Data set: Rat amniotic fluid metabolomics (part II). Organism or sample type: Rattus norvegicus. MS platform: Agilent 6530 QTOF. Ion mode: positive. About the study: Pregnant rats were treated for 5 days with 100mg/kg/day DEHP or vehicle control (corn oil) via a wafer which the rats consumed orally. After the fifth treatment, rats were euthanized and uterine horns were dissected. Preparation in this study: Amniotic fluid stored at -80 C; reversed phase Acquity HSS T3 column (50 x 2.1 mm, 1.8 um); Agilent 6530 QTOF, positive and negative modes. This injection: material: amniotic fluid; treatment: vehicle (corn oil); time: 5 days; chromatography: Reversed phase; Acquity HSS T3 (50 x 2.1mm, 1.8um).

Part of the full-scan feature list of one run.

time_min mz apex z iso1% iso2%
16.34 186.988 3.6e3 - - -
16.34 271.167 2.1e3 - - -
16.36 249.182 1.9e3 - - -
16.37 269.130 3.3e3 - - -
16.37 129.027 2.6e3 - - -
16.38 173.976 2.3e3 - - -
16.41 140.962 2.2e3 - - -
16.41 136.041 2.1e3 - - -
16.42 140.994 2.6e3 - - -
16.48 200.025 3.3e3 - - -
16.49 409.163 8.4e3 1 26 7
16.53 289.177 3.6e3 1 16 -
16.53 222.958 2.1e3 - - -
16.54 143.032 2.7e3 - - -
16.57 224.097 5.1e3 - - -
16.57 271.090 3.2e3 - - -
16.57 140.993 3.1e3 - - -
16.58 269.132 3.3e3 - - -
16.61 156.992 2.0e3 - - -
16.64 155.029 2.0e3 - - -
16.65 129.026 2.6e3 - - -
16.68 136.038 1.9e3 - - -
16.69 275.164 2.1e3 - - -
16.69 271.168 2.0e3 - - -
16.70 343.153 4.1e3 1 19 -
16.70 222.960 2.4e3 - - -
16.70 170.992 1.9e3 - - -
16.73 140.993 3.1e3 - - -
16.74 257.116 8.2e3 1 15 7
16.74 235.137 3.6e3 - - -
16.75 375.154 2.1e3 - - -
16.75 299.165 2.0e3 - - -
16.76 299.163 2.3e3 - - -
16.77 381.168 8.4e3 1 24 -
16.82 136.041 2.0e3 - - -
16.84 129.026 2.8e3 - - -
16.85 140.989 3.8e3 - - -
16.87 273.146 2.2e3 - - -
16.90 246.153 4.6e3 - - -
16.92 245.151 5.0e3 - - -
16.92 223.165 2.3e3 - - -
16.93 173.973 1.9e3 - - -
16.93 86.960 1.8e3 - - -
16.93 156.989 1.9e3 - - -
16.94 348.990 3.1e3 1 14 96
16.94 136.041 2.0e3 - - -
16.95 348.992 3.0e3 1 15 98
16.97 168.016 2.5e3 - - -
16.98 143.033 2.7e3 - - -
17.00 257.168 2.4e3 - - -
17.02 391.210 2.3e3 - - -
17.03 251.135 2.5e3 - - -
17.04 273.111 9.7e3 1 18 -
17.04 156.992 1.9e3 - - -
17.06 259.095 4.4e3 1 18 -
17.06 140.989 3.2e3 - - -
17.07 136.039 2.0e3 - - -
17.07 239.158 1.9e3 - - -
17.08 143.031 2.4e3 - - -
17.10 140.993 3.5e3 - - -
17.10 170.992 1.8e3 - - -
17.12 249.112 5.1e3 1 21 -
17.12 207.140 2.5e3 - - -
17.14 228.137 9.9e3 1 21 -
17.14 206.155 6.5e3 - - -
17.14 136.041 2.1e3 - - -
17.17 140.994 3.5e3 - - -
17.18 371.184 2.9e3 - - -
17.18 447.293 2.2e3 - - -
17.21 143.030 2.6e3 - - -
17.28 826.076 3.2e3 3 136 -
17.28 222.960 2.0e3 - - -
17.28 271.168 4.2e3 1 19 -
17.31 282.204 4.1e3 - - -
17.32 230.248 9.1e3 1 15 -
17.32 195.583 5.6e3 2 31 -
17.32 312.188 3.2e3 1 33 -
17.32 349.141 2.0e3 - - -
17.33 273.143 2.2e3 - - -
17.33 207.607 1.9e3 - - -
17.33 376.259 2.4e3 1 29 -
17.36 96.962 4.5e3 - - -
17.37 139.966 2.5e3 - - -
17.38 158.053 4.3e3 2 24 -
17.38 149.060 2.9e3 - - -
17.41 118.086 2.0e3 - - -
17.42 277.179 6.6e3 1 21 -
17.42 178.581 1.9e3 - - -
17.43 309.204 6.1e3 1 20 -
17.43 491.317 2.5e3 - - -
17.43 209.154 2.5e3 - - -
17.44 249.148 6.9e3 - - -
17.44 153.573 6.5e3 2 25 -
17.44 227.164 3.8e3 - - -
17.44 274.275 2.7e3 - - -
17.44 311.118 2.1e3 - - -
17.44 174.085 2.0e3 - - -
17.49 333.176 2.0e3 - - -
17.50 255.158 2.0e3 - - -
17.56 194.147 5.7e3 - - -
17.56 173.978 1.8e3 - - -
17.57 123.004 5.5e3 - - -
17.57 140.989 3.6e3 - - -
17.59 243.104 2.2e3 - - -
17.59 249.180 2.1e3 1 25 -
17.60 264.193 4.0e3 - - -
17.60 242.212 2.3e3 - - -
17.60 209.153 1.9e3 - - -
17.61 296.220 6.9e3 - - -
17.61 156.991 2.2e3 - - -
17.63 173.974 2.0e3 - - -
17.63 222.958 1.9e3 - - -
17.64 333.240 4.7e3 - - -
17.64 373.235 3.1e3 - - -
17.64 194.120 2.9e3 - - -
17.65 129.026 3.0e3 - - -
17.65 351.247 2.0e3 - - -
17.68 317.173 6.4e3 1 18 -
17.68 295.192 8.0e3 - - -
17.69 269.173 5.5e3 1 20 -
17.69 279.102 2.5e3 - - -
17.69 187.586 2.1e3 2 38 -
17.69 140.962 2.1e3 - - -
17.70 273.181 4.2e3 - - -
17.70 140.993 3.6e3 - - -
17.71 237.149 3.2e3 1 16 -
17.72 230.248 4.3e3 1 22 -
17.72 706.207 2.2e3 - - -
17.73 266.210 3.8e3 - - -
17.75 136.041 2.1e3 - - -
17.76 140.990 3.2e3 - - -
17.77 170.989 1.9e3 - - -
17.80 207.137 2.1e3 - - -
17.86 221.151 2.1e3 - - -
17.88 222.960 2.0e3 - - -
17.89 409.261 3.9e3 1 36 -
17.89 479.337 3.4e3 1 32 -
17.89 520.332 3.2e3 1 34 -
17.89 581.302 2.4e3 1 37 -
17.89 173.976 2.2e3 - - -
17.90 140.989 4.2e3 - - -
17.90 409.257 3.5e3 1 40 -
17.93 245.116 5.9e3 - - -
17.93 706.208 2.4e3 - - -
17.95 194.118 3.5e3 - - -
17.96 280.189 6.2e3 - - -
17.96 258.205 2.3e3 - - -
17.98 129.027 3.0e3 - - -
17.98 301.134 4.4e3 1 19 -
17.98 148.579 2.3e3 - - -
17.98 111.117 1.9e3 - - -
17.98 129.127 1.9e3 - - -
17.99 661.170 2.8e3 1 36 -
17.99 148.581 1.9e3 - - -
18.02 660.167 7.0e3 - - -
18.03 173.974 2.2e3 - - -
18.09 291.194 2.7e3 - - -
18.09 136.042 2.1e3 - - -
18.09 646.187 5.2e3 - - -
18.09 168.017 2.4e3 - - -
18.09 156.991 2.2e3 - - -
18.11 140.994 4.1e3 - - -
18.14 156.993 2.0e3 - - -
18.14 136.039 2.0e3 - - -
18.17 168.021 2.3e3 - - -
18.18 199.169 3.6e3 - - -
18.19 111.117 3.0e3 - - -
18.19 148.580 1.9e3 - - -
18.19 197.553 6.1e3 2 31 -
18.19 315.124 5.5e3 1 26 -
18.19 177.039 4.1e3 - - -
18.19 651.218 2.5e3 1 41 -
18.20 399.076 3.8e3 - - -
18.21 150.060 1.8e3 - - -
18.23 923.011 2.1e3 - - -
18.23 581.304 1.9e3 1 47 -
18.24 519.329 3.4e3 1 36 -
18.24 173.975 2.1e3 - - -
18.24 253.177 1.9e3 - - -
18.25 275.163 3.0e3 1 19 -
18.27 647.191 2.9e3 1 35 -
18.29 348.080 8.8e3 2 43 -
18.29 700.130 6.8e3 1 47 18
18.29 140.961 2.1e3 - - -
18.30 674.138 3.8e3 1 51 42
18.30 682.163 2.4e3 1 53 -
18.30 638.157 2.2e3 1 44 -
18.31 327.566 3.0e3 2 46 -
18.33 136.042 1.8e3 - - -
18.36 136.040 2.0e3 - - -
18.38 633.256 8.0e3 1 40 11
18.38 273.112 4.7e3 - - -
18.39 269.131 4.3e3 - - -
18.39 279.142 2.6e3 - - -
18.39 254.084 2.3e3 - - -
18.39 285.104 6.4e3 1 21 -
18.39 243.093 4.3e3 - - -
18.39 197.086 3.8e3 - - -
18.39 239.159 2.6e3 - - -
18.39 297.117 2.3e3 - - -
